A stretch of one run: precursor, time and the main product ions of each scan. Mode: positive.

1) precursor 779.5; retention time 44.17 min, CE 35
{"mz": 595.3, "i": 26}
{"mz": 582.3, "i": 10}
{"mz": 519.1, "i": 5}
{"mz": 518.2, "i": 45}
{"mz": 501.4, "i": 48}
{"mz": 500.4, "i": 100}

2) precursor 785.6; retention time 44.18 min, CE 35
{"mz": 768.8, "i": 6}
{"mz": 643.4, "i": 18}
{"mz": 601.5, "i": 25}
{"mz": 522.3, "i": 25}
{"mz": 521.4, "i": 22}
{"mz": 520.4, "i": 70}
{"mz": 505.3, "i": 6}
{"mz": 504.5, "i": 100}
{"mz": 503.5, "i": 21}
{"mz": 502.4, "i": 63}
{"mz": 263.3, "i": 5}

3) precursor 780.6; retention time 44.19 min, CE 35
{"mz": 607.5, "i": 25}
{"mz": 606.3, "i": 17}
{"mz": 520.5, "i": 100}
{"mz": 502.6, "i": 43}
{"mz": 500.3, "i": 74}
{"mz": 441.3, "i": 9}
{"mz": 379.0, "i": 7}

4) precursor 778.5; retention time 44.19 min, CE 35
{"mz": 758.5, "i": 10}
{"mz": 595.5, "i": 9}
{"mz": 518.4, "i": 41}
{"mz": 502.1, "i": 19}
{"mz": 500.2, "i": 100}
{"mz": 489.5, "i": 12}
{"mz": 455.1, "i": 9}
{"mz": 296.4, "i": 7}
{"mz": 287.2, "i": 5}

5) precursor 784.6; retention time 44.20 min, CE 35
{"mz": 601.5, "i": 24}
{"mz": 520.1, "i": 17}
{"mz": 504.5, "i": 100}
{"mz": 502.4, "i": 10}
{"mz": 445.3, "i": 3}
{"mz": 320.3, "i": 6}

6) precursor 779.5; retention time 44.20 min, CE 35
{"mz": 595.4, "i": 10}
{"mz": 519.3, "i": 28}
{"mz": 518.3, "i": 45}
{"mz": 501.2, "i": 18}
{"mz": 500.4, "i": 100}
{"mz": 441.2, "i": 9}

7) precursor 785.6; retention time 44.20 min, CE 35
{"mz": 757.9, "i": 6}
{"mz": 602.3, "i": 23}
{"mz": 601.5, "i": 29}
{"mz": 521.2, "i": 34}
{"mz": 520.2, "i": 78}
{"mz": 505.2, "i": 11}
{"mz": 504.5, "i": 81}
{"mz": 503.7, "i": 31}
{"mz": 502.6, "i": 100}
{"mz": 387.2, "i": 8}
{"mz": 365.5, "i": 6}

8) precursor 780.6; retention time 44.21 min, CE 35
{"mz": 597.8, "i": 28}
{"mz": 520.0, "i": 23}
{"mz": 518.3, "i": 29}
{"mz": 502.4, "i": 100}
{"mz": 501.3, "i": 8}
{"mz": 500.4, "i": 29}
{"mz": 442.5, "i": 6}

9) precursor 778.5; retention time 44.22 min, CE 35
{"mz": 760.1, "i": 6}
{"mz": 518.3, "i": 90}
{"mz": 515.1, "i": 5}
{"mz": 500.1, "i": 100}

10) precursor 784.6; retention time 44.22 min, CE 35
{"mz": 752.5, "i": 6}
{"mz": 601.5, "i": 27}
{"mz": 522.4, "i": 34}
{"mz": 520.4, "i": 41}
{"mz": 504.2, "i": 100}
{"mz": 502.5, "i": 66}
{"mz": 501.9, "i": 34}
{"mz": 339.3, "i": 8}

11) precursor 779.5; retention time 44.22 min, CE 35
{"mz": 519.4, "i": 66}
{"mz": 518.2, "i": 100}
{"mz": 501.4, "i": 18}
{"mz": 500.2, "i": 92}
{"mz": 262.6, "i": 6}

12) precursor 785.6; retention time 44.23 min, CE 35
{"mz": 659.3, "i": 13}
{"mz": 643.4, "i": 27}
{"mz": 620.8, "i": 4}
{"mz": 602.4, "i": 19}
{"mz": 601.4, "i": 29}
{"mz": 598.0, "i": 4}
{"mz": 523.6, "i": 6}
{"mz": 522.8, "i": 5}
{"mz": 522.2, "i": 32}
{"mz": 521.4, "i": 16}
{"mz": 520.3, "i": 100}
{"mz": 505.4, "i": 8}
{"mz": 504.5, "i": 82}
{"mz": 503.1, "i": 15}
{"mz": 502.2, "i": 77}
{"mz": 474.5, "i": 7}
{"mz": 445.1, "i": 7}
{"mz": 418.3, "i": 10}
{"mz": 388.3, "i": 4}
{"mz": 331.2, "i": 7}
{"mz": 301.2, "i": 7}

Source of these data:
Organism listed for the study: Spinacia oleracea
MS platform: LTQ-FT (Thermo Fisher Scientific)
Run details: tissue: leaf; cultivar: Kurohaminstarland; organism: Spinacia oleracea
Dataset: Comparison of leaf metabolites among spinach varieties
